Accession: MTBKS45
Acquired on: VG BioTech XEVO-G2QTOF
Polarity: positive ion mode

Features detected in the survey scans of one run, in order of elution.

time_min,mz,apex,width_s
14.69,128.952,4.3e2,1
14.69,143.956,3.7e2,1
14.71,182.985,2.9e2,0
14.73,176.972,3.0e2,2
14.74,113.963,3.8e2,1
14.75,130.968,3.4e2,1
14.75,143.961,2.7e2,3
14.75,145.930,3.1e2,2
14.76,159.969,6.0e2,5
14.76,158.002,2.7e2,3
14.77,182.985,3.3e2,1
14.78,117.936,2.7e2,1
14.78,143.960,4.1e2,4
14.79,163.943,3.7e2,1
14.79,176.973,2.7e2,1
14.80,113.965,3.4e2,2
14.81,159.967,5.8e2,2
14.81,128.951,3.3e2,2
14.82,186.955,5.8e2,1
14.84,128.952,4.0e2,1
14.85,159.965,4.4e2,1
14.85,130.967,3.5e2,3
14.87,163.945,2.9e2,1
14.88,145.929,3.1e2,0
14.89,163.940,2.7e2,3
14.90,158.002,2.9e2,1
14.93,130.967,3.4e2,1
14.93,113.963,3.4e2,2
14.98,128.951,3.6e2,3
